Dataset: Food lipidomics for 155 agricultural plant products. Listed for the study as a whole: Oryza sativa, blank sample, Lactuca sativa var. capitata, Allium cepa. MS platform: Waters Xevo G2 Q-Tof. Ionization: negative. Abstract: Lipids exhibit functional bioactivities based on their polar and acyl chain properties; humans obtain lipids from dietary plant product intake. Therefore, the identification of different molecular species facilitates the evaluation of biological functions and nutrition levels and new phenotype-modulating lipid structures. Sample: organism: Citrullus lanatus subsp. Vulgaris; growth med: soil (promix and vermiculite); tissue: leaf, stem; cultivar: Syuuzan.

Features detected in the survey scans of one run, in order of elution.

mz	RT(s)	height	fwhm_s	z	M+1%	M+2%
916.5677	326	2.1e2	2	-	-	-
922.6350	327	7.6e2	4	-	-	-
109.0370	327	5.9e2	1	-	-	-
985.6584	327	7.5e2	4	1	36	-
1002.7368	327	6.4e2	4	1	47	-
802.6219	327	5.8e2	4	-	-	-
764.5687	327	4.2e2	3	-	-	-
802.5527	327	4.1e2	2	-	-	-
825.6738	327	3.6e2	3	-	-	-
938.6614	327	4.2e2	2	-	-	-
674.5740	327	3.6e2	4	-	-	-
726.6247	327	3.1e2	2	-	-	-
941.5231	327	2.5e2	4	-	-	-
819.5283	327	2.4e2	3	-	-	-
124.0532	327	2.1e2	4	-	-	-
889.6700	327	6.7e2	4	-	-	-
873.6924	327	4.7e2	3	-	-	-
884.6503	327	3.9e2	2	1	40	-
912.6786	327	2.9e2	3	-	-	-
720.6320	327	2.5e2	2	-	-	-
924.6489	327	2.5e2	4	-	-	-
824.6640	328	7.5e2	3	-	-	-
494.4751	328	2.6e2	1	-	-	-
134.8935	328	2.5e2	2	-	-	-
1051.5014	328	2.2e2	2	-	-	-
320.7141	328	2.5e2	1	-	-	-
1004.5094	328	2.2e2	2	-	-	-
1025.7143	328	2.2e2	2	-	-	-
1039.7163	328	2.1e2	2	-	-	-
493.4653	328	6.2e2	4	-	-	-
299.1996	328	4.2e2	8	-	-	-
998.5512	328	4.1e2	2	-	-	-
695.4673	328	3.9e2	5	-	-	-
784.6032	328	1.9e2	3	-	-	-
714.6185	329	5.6e2	2	-	-	-
867.6394	329	4.3e2	2	-	-	-
896.6172	329	2.5e2	2	-	-	-
750.6223	329	3.2e2	3	-	-	-
110.0418	329	2.3e2	3	-	-	-
144.8828	329	5.6e2	1	-	-	-
832.6129	329	2.8e2	3	-	-	-
693.4502	329	2.8e2	3	-	-	-
830.5934	329	2.6e2	2	-	-	-
752.6359	329	2.4e2	2	-	-	-
148.0501	329	2.0e2	2	-	-	-
1000.7435	329	4.8e2	3	-	-	-
803.5769	329	3.8e2	2	-	-	-
829.6095	329	3.4e2	3	-	-	-
134.0373	329	2.9e2	4	-	-	-
804.6357	329	2.5e2	1	-	-	-
116.9277	329	2.5e2	1	-	-	-
874.5985	329	2.1e2	3	-	-	-
693.5308	330	4.3e2	2	-	-	-
984.6471	330	3.2e2	2	-	-	-
670.4644	330	3.2e2	2	-	-	-
142.8805	330	2.2e2	3	-	-	-
862.6159	330	5.4e2	3	-	-	-
409.4068	330	4.5e2	4	-	-	-
219.8430	330	2.4e2	2	-	-	-
922.6100	330	2.3e2	2	-	-	-
896.5522	330	3.4e2	2	-	-	-
783.5940	330	3.1e2	5	-	-	-
123.0566	330	3.0e2	3	-	-	-
857.6104	330	2.7e2	3	-	-	-
695.4728	330	2.5e2	2	-	-	-
559.4816	331	5.1e2	2	-	-	-
199.8061	331	4.4e2	4	-	-	-
517.5051	331	2.8e2	4	-	-	-
624.4852	331	2.4e2	2	-	-	-
124.0507	331	2.1e2	6	-	-	-
148.0547	331	1.9e2	2	-	-	-
998.5654	331	5.4e2	6	-	-	-
1049.7347	331	5.0e2	3	-	-	-
703.5891	331	3.6e2	1	-	-	-
884.6354	331	3.0e2	3	-	-	-
1051.7435	331	2.5e2	2	-	-	-
910.5245	331	2.2e2	2	-	-	-
159.9818	331	2.0e2	2	-	-	-
197.8117	331	5.1e2	4	-	-	-
671.4657	331	5.0e2	8	-	-	-
1080.7357	331	3.0e2	2	-	-	-
1062.7120	331	2.6e2	2	-	-	-
1061.6931	331	5.9e2	3	-	-	-
801.6087	331	4.8e2	5	-	-	-
322.7164	331	3.2e2	2	-	-	-
320.7159	331	2.9e2	1	-	-	-
954.6581	332	7.2e2	6	-	-	-
997.5639	332	5.7e2	4	-	-	-
1050.7316	332	3.8e2	4	-	-	-
899.5493	332	3.3e2	8	-	-	-
940.7312	332	2.2e2	3	-	-	-
137.0102	332	1.9e2	2	-	-	-
996.5931	332	7.2e2	6	-	-	-
941.7137	332	3.2e2	3	-	-	-
953.5027	332	2.1e2	3	-	-	-
680.5463	332	4.0e2	3	-	-	-
843.5946	332	3.4e2	6	-	-	-
1059.7246	332	3.4e2	6	-	-	-
970.6992	332	2.5e2	5	-	-	-
989.5525	333	3.4e2	5	-	-	-
